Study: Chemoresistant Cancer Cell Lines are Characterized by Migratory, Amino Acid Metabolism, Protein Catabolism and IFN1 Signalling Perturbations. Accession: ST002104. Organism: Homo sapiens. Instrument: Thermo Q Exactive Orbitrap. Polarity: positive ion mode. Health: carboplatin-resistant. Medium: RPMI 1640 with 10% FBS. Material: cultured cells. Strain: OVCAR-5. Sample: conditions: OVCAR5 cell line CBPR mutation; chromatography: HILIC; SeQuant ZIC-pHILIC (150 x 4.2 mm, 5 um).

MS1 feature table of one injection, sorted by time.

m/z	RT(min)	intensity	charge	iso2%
382.3007	3.45	2.4e6	-	-
276.1365	3.45	1.1e6	-	-
96.8268	3.45	8.0e5	-	-
285.2419	3.45	6.8e5	-	-
370.7530	3.45	6.3e5	-	-
702.5613	3.46	2.9e6	-	-
712.5818	3.46	1.5e6	-	-
815.6339	3.46	1.5e6	-	-
287.2402	3.46	1.4e6	-	-
682.5735	3.46	1.2e6	-	-
239.2370	3.46	1.2e6	-	-
414.2853	3.46	1.1e6	-	-
676.5447	3.46	1.1e6	-	-
813.6166	3.46	1.0e6	-	-
149.1324	3.46	9.8e5	-	-
683.5433	3.46	9.1e5	-	-
310.2376	3.46	7.6e5	-	-
376.3160	3.46	7.0e5	-	-
87.6230	3.46	5.9e5	-	-
235.9258	3.48	7.4e5	-	-
246.1522	3.49	3.1e6	-	-
308.2797	3.49	1.3e6	-	-
820.6167	3.49	1.2e6	-	-
249.1848	3.49	1.1e6	-	-
167.1430	3.49	9.9e5	-	-
330.2639	3.49	9.2e5	-	-
247.2266	3.51	2.8e6	-	-
814.6295	3.51	2.8e6	-	-
275.2580	3.51	8.7e5	-	-
144.9667	3.51	8.6e5	-	-
818.6020	3.51	7.9e5	-	-
503.7140	3.51	7.5e5	-	-
269.2112	3.52	2.1e6	-	-
291.2165	3.52	1.8e6	-	-
705.5822	3.52	1.3e6	-	-
788.5377	3.52	5.9e5	-	-
308.2431	3.54	3.0e6	-	-
354.2687	3.54	2.5e6	-	-
310.3105	3.54	1.3e6	-	-
207.1743	3.54	1.2e6	-	-
145.0018	3.54	1.1e6	-	-
300.2172	3.54	1.0e6	-	-
149.0289	3.54	6.3e5	-	-
347.1631	3.55	1.6e6	-	-
347.2794	3.55	1.0e6	-	-
657.5454	3.55	1.0e6	-	-
248.2301	3.55	7.3e5	-	-
422.3214	3.55	6.7e5	-	-
273.2212	3.55	6.1e5	-	-
700.6245	3.55	6.0e5	-	-
185.1537	3.57	1.0e6	-	-
679.5678	3.57	9.9e5	-	-
717.6151	3.57	9.0e5	-	-
364.3054	3.57	6.5e5	-	-
711.5737	3.58	2.5e6	-	-
209.1900	3.58	2.0e6	-	-
659.5463	3.58	1.8e6	-	-
774.6317	3.58	1.6e6	-	-
691.5337	3.58	1.5e6	-	-
265.1798	3.58	1.4e6	-	-
370.2591	3.58	1.1e6	-	-
292.2846	3.58	1.0e6	-	-
145.0049	3.58	1.0e6	-	-
239.2368	3.58	8.8e5	-	-
930.2709	3.58	8.5e5	-	-
324.8656	3.58	8.5e5	-	-
265.2558	3.58	7.1e5	-	-
381.3384	3.58	6.5e5	-	-
158.0812	3.60	2.3e6	-	-
832.5838	3.60	1.2e6	-	-
282.2063	3.60	8.7e5	-	-
698.6095	3.60	8.3e5	-	-
339.2893	3.60	6.8e5	-	-
235.1691	3.60	6.2e5	-	-
217.1798	3.61	1.9e6	-	-
353.1899	3.61	1.3e6	-	-
276.2169	3.61	9.7e5	-	-
316.1777	3.61	8.5e5	-	-
267.1955	3.64	9.2e5	-	-
331.2504	3.64	7.1e5	-	-
255.1590	3.66	1.5e6	-	-
272.1854	3.67	3.0e6	-	-
331.2049	3.67	2.2e6	-	-
239.1277	3.67	2.0e6	-	-
447.3105	3.67	1.8e6	-	-
87.5115	3.67	1.6e6	-	-
225.1485	3.67	1.4e6	-	-
244.2272	3.67	1.2e6	-	-
314.2770	3.67	1.0e6	-	-
517.3303	3.67	9.7e5	-	-
322.8277	3.67	8.9e5	-	-
394.3157	3.67	8.6e5	-	-
230.1749	3.67	6.3e5	-	-
315.1743	3.69	3.2e6	-	-
372.2739	3.69	1.0e6	-	-
683.5418	3.69	8.8e5	-	-
276.1251	3.69	6.8e5	-	-
229.1804	3.69	5.6e5	-	-
289.2532	3.70	2.4e6	-	-
219.1745	3.70	1.3e6	-	-
630.5110	3.70	1.3e6	-	-
158.1540	3.70	1.1e6	-	-
163.0754	3.70	1.1e6	-	-
451.3826	3.70	9.5e5	-	-
511.3952	3.70	7.8e5	-	-
268.2268	3.70	7.5e5	-	-
750.5458	3.70	7.3e5	-	-
324.2896	3.70	6.8e5	-	-
199.1693	3.70	6.4e5	-	-
191.1795	3.72	1.4e6	-	-
480.3450	3.72	1.3e6	-	-
272.1315	3.72	9.8e5	-	-
387.3354	3.72	8.5e5	-	-
204.1231	3.72	8.2e5	-	-
303.2529	3.72	6.5e5	-	-
251.2008	3.72	6.5e5	-	-
144.9726	3.73	1.5e6	-	-
420.3323	3.73	1.2e6	-	-
509.3798	3.73	1.1e6	-	-
505.7120	3.73	1.0e6	-	-
466.3291	3.73	8.7e5	-	-
268.2123	3.73	8.5e5	-	-
355.1880	3.73	8.2e5	-	-
472.3762	3.73	7.7e5	-	-
787.5271	3.73	7.6e5	-	-
752.5102	3.73	6.3e5	-	-
770.6700	3.75	6.6e5	-	-
145.0048	3.76	1.4e6	-	-
89.0597	3.76	1.1e6	-	-
309.2272	3.76	6.0e5	-	-
508.3763	3.78	2.8e6	-	-
562.4485	3.78	1.6e6	-	-
145.1222	3.78	1.4e6	-	-
774.5913	3.78	1.0e6	-	-
684.5697	3.78	7.6e5	-	-
403.3052	3.79	1.1e6	-	-
252.2169	3.79	8.2e5	-	-
380.1636	3.81	2.6e6	1	-
510.3916	3.81	2.5e6	-	-
133.0860	3.81	1.8e6	-	-
358.0913	3.81	1.6e6	-	-
590.4806	3.81	1.0e6	-	-
217.1071	3.81	9.3e5	-	-
299.2581	3.81	7.0e5	-	-
305.2479	3.81	6.2e5	-	-
340.3482	3.81	6.2e5	-	-
453.3173	3.81	5.7e5	-	-
316.3209	3.81	5.7e5	-	-
483.3642	3.82	1.7e6	-	-
525.3747	3.82	6.7e5	-	-
294.1523	3.84	9.9e5	-	-
679.5635	3.84	9.2e5	-	-
373.0617	3.84	8.5e5	-	-
387.2500	3.84	8.5e5	-	-
149.0598	3.85	2.1e6	-	-
434.3392	3.85	2.0e6	-	-
163.1329	3.85	1.4e6	-	-
676.5442	3.85	7.1e5	-	-
251.1854	3.87	3.2e6	-	-
211.0964	3.87	1.9e6	-	-
144.9625	3.87	1.7e6	-	-
114.0372	3.87	1.5e6	-	-
145.0013	3.87	1.4e6	-	-
436.3529	3.87	8.5e5	-	-
214.0909	3.87	6.9e5	-	-
251.1987	3.87	6.6e5	-	-
524.3706	3.88	2.4e6	-	-
480.3101	3.88	1.2e6	1	-
774.6390	3.88	1.1e6	-	-
273.2216	3.88	8.9e5	-	-
200.1647	3.88	7.7e5	-	-
103.9589	3.88	6.5e5	-	-
91.0546	3.90	2.1e6	-	-
87.5111	3.90	1.2e6	-	-
599.4032	3.90	8.2e5	-	-
820.6185	3.90	6.3e5	-	-
169.1225	3.90	6.1e5	-	-
680.5756	3.91	1.2e6	-	-
213.0987	3.91	1.1e6	-	-
494.3246	3.91	1.1e6	-	-
438.2982	3.91	9.4e5	-	-
672.5959	3.91	8.5e5	-	-
91.0520	3.91	7.4e5	-	-
341.2625	3.95	2.8e6	-	-
146.9849	3.95	2.2e6	-	-
651.5404	3.95	1.0e6	-	-
239.2372	3.95	7.7e5	-	-
787.6770	3.95	6.0e5	-	-
642.6026	3.96	2.0e6	1	-
312.1260	3.96	8.9e5	-	-
144.9589	3.96	8.7e5	-	-
195.1229	3.96	6.3e5	-	-
773.6312	3.96	6.2e5	-	-
194.1178	3.96	5.7e5	-	-
697.5398	3.98	1.9e6	-	-
579.5348	3.98	8.4e5	-	-
476.3063	3.98	7.5e5	-	-
276.7279	3.98	6.3e5	-	-
229.1812	3.98	5.6e5	-	-
772.5794	3.99	1.8e6	-	-
239.1755	3.99	7.6e5	-	-
410.3260	4.01	3.7e6	1	-
204.1053	4.01	1.6e6	-	-
520.3358	4.01	7.1e5	-	-
530.4229	4.02	2.1e6	1	-
616.5780	4.02	6.7e5	-	-
529.4265	4.04	5.7e5	-	-
681.5204	4.07	1.3e6	-	-
144.9666	4.07	9.0e5	-	-
541.4275	4.07	7.5e5	-	-
226.1801	4.08	2.2e6	-	-
371.0483	4.08	8.2e5	-	-
412.3106	4.08	7.3e5	-	-
523.4184	4.10	1.0e6	1	-
432.2803	4.10	9.0e5	-	-
357.2793	4.10	8.8e5	-	-
561.4630	4.10	6.5e5	-	-
430.3334	4.11	3.3e6	-	-
551.4508	4.11	8.7e5	-	-
447.3473	4.11	5.9e5	-	-
331.1085	4.13	2.7e6	-	-
450.3222	4.13	6.6e5	-	-
413.3063	4.14	2.5e6	1	-
149.1326	4.14	2.3e6	-	-
419.7729	4.14	6.9e5	-	-
342.3080	4.14	6.5e5	-	-
448.3442	4.16	1.7e6	-	-
221.1942	4.16	1.2e6	-	-
431.3371	4.16	1.0e6	-	-
563.4096	4.16	7.1e5	-	-
501.7153	4.16	5.9e5	-	-
145.0012	4.17	1.0e6	-	-
508.7060	4.17	9.4e5	-	-
584.4698	4.17	6.7e5	-	-
418.7761	4.19	5.8e5	-	-
544.4752	4.20	7.4e5	-	-
466.3286	4.20	6.8e5	-	-
597.6385	4.20	6.5e5	-	-
503.7139	4.22	1.1e6	-	-
192.1020	4.22	8.1e5	-	-
614.5198	4.22	7.6e5	-	-
388.2539	4.23	1.3e6	-	-
149.0598	4.25	5.7e5	-	-
380.1635	4.25	5.6e5	-	-
87.4000	4.26	1.4e6	-	-
91.0544	4.26	8.7e5	-	-
144.9355	4.26	8.3e5	-	-
707.5399	4.26	6.5e5	-	-
193.1435	4.28	1.0e6	-	-
247.1110	4.28	9.6e5	-	-
357.0877	4.29	2.6e6	-	-
194.0967	4.29	1.3e6	-	-
144.9583	4.29	1.1e6	-	-
288.2896	4.31	1.3e6	-	-
135.1016	4.31	7.2e5	-	-
344.2273	4.32	1.4e6	-	-
245.1858	4.32	8.5e5	-	-
599.4013	4.32	6.3e5	-	-
230.1749	4.34	1.4e6	-	-
212.1645	4.34	7.5e5	-	-
418.7769	4.34	6.0e5	-	-
145.0027	4.35	2.7e6	-	-
145.0282	4.35	8.9e5	-	-
158.0812	4.35	5.6e5	-	-
813.6828	4.35	5.6e5	-	-
748.6098	4.38	8.0e5	-	-
232.1908	4.38	5.9e5	-	-
257.1495	4.40	1.5e6	-	-
168.0689	4.40	1.3e6	-	-
144.9367	4.40	8.4e5	-	-
144.1020	4.40	6.1e5	-	-
188.0740	4.40	5.8e5	-	-
233.1383	4.41	2.2e6	-	-
144.9622	4.41	1.6e6	-	-
215.1277	4.41	1.3e6	-	-
91.0544	4.41	8.7e5	-	-
161.0460	4.41	6.0e5	-	-
250.1649	4.43	1.4e6	-	-
589.6454	4.43	9.6e5	-	-
144.9668	4.44	9.5e5	-	-
684.5707	4.44	8.1e5	-	-
461.6840	4.44	6.5e5	-	-
87.5112	4.46	6.0e5	-	-
202.0898	4.47	3.0e6	-	-
400.2441	4.47	1.6e6	-	-
91.0541	4.49	9.8e5	-	-
128.1070	4.50	1.1e6	-	-
145.0083	4.50	8.3e5	-	-
772.5720	4.53	5.5e5	-	-
341.7641	4.55	7.3e5	-	-
146.9961	4.55	5.7e5	-	-
231.1702	4.56	1.9e6	-	-
303.0778	4.56	6.4e5	-	-
243.1969	4.58	1.3e6	-	-
374.1144	4.58	1.3e6	-	-
336.1806	4.58	6.6e5	-	-
275.1426	4.58	6.5e5	-	-
276.7279	4.58	5.8e5	-	-
202.0864	4.59	3.1e6	-	-
413.2885	4.59	2.8e6	-	-
238.1073	4.59	2.2e6	-	-
466.2017	4.59	1.3e6	-	-
216.1597	4.59	1.2e6	-	-
374.1706	4.59	1.1e6	-	-
198.1490	4.59	8.9e5	-	-
233.0954	4.59	8.7e5	-	-
171.1016	4.59	7.9e5	-	-
185.1173	4.59	7.1e5	-	-
705.5247	4.59	5.8e5	-	-
241.1545	4.59	5.7e5	-	-
201.1123	4.61	3.1e6	-	-
183.1380	4.61	2.8e6	-	-
158.1175	4.61	2.6e6	-	-
378.1767	4.61	2.5e6	-	-
219.1227	4.61	2.5e6	-	-
186.1125	4.61	2.5e6	-	-
515.1697	4.61	2.5e6	-	-
241.1413	4.61	2.3e6	-	-
243.1336	4.61	2.3e6	-	-
239.1386	4.61	2.1e6	-	-
91.0544	4.61	2.1e6	-	-
204.0690	4.61	2.0e6	-	-
201.1489	4.61	1.9e6	-	-
226.1070	4.61	1.9e6	-	-
228.1229	4.61	1.8e6	-	-
169.0861	4.61	1.6e6	-	-
581.9676	4.61	1.6e6	-	-
271.1651	4.61	1.4e6	-	-
208.0967	4.61	1.4e6	-	-
185.1284	4.61	1.3e6	-	-
183.1019	4.61	1.3e6	-	-
262.1289	4.61	1.2e6	-	-
276.1808	4.61	1.1e6	-	-
371.2649	4.61	9.6e5	-	-
232.1180	4.61	9.5e5	-	-
116.0708	4.61	8.1e5	-	-
167.1066	4.61	7.7e5	-	-
220.0998	4.61	6.7e5	-	-
200.1281	4.61	6.4e5	-	-
142.0862	4.61	6.0e5	-	-
218.1387	4.61	5.9e5	-	-
212.1491	4.62	1.4e6	-	-
528.2011	4.62	1.2e6	-	-
188.1282	4.62	1.2e6	-	-
209.1647	4.62	1.1e6	-	-
211.1078	4.62	1.1e6	-	-
160.0967	4.62	1.1e6	-	-
518.0449	4.62	8.1e5	-	-
222.0795	4.62	6.6e5	-	-
394.1895	4.62	5.8e5	-	-
579.9689	4.64	1.3e6	1	-
100.1122	4.64	1.0e6	-	-
380.1733	4.64	9.0e5	-	-
272.2332	4.64	7.4e5	-	-
260.1855	4.64	6.3e5	-	-
383.2971	4.64	5.7e5	-	-
330.1234	4.64	5.7e5	-	-
478.1076	4.68	1.5e6	-	-
462.3491	4.70	3.0e6	2	-
619.9876	4.70	1.0e6	1	89
91.0543	4.70	9.9e5	-	-
170.1175	4.70	8.3e5	-	-
520.0420	4.71	7.0e5	-	-
145.0016	4.73	3.0e6	-	-
178.0861	4.73	1.9e6	-	-
349.3138	4.73	1.5e6	-	-
144.9590	4.73	1.4e6	-	-
147.0001	4.73	1.3e6	-	-
739.6057	4.73	8.6e5	-	-
146.9569	4.73	7.2e5	-	-
211.1440	4.73	7.0e5	-	-
517.0402	4.75	8.8e5	-	-
146.9641	4.75	8.0e5	-	-
519.0409	4.75	7.5e5	-	-
235.9525	4.75	6.3e5	-	-
452.2845	4.76	5.5e5	-	-
382.3008	4.81	1.5e6	-	-
158.0814	4.82	6.6e5	-	-
192.0689	4.84	3.1e6	-	-
481.2110	4.84	2.5e6	1	-
194.1176	4.84	1.0e6	-	-
249.1847	4.84	6.4e5	-	-
783.5699	4.84	5.7e5	-	-
463.3519	4.84	5.6e5	-	-
375.2387	4.85	3.3e6	1	-
809.5860	4.85	5.6e5	-	-
137.0711	4.87	1.9e6	-	-
144.0657	4.87	1.2e6	-	-
239.1490	4.87	6.0e5	-	-
146.9960	4.88	1.0e6	-	-
236.1854	4.88	6.8e5	-	-
772.6217	4.90	9.5e5	-	-
355.2224	4.91	1.6e6	-	-
184.0606	4.91	8.8e5	-	-
745.5939	4.91	5.7e5	-	-
144.9340	4.93	1.2e6	-	-
350.2677	4.93	8.0e5	-	-
90.0914	4.93	6.6e5	-	-
395.2148	4.94	2.6e6	-	-
637.3857	4.94	8.9e5	-	-
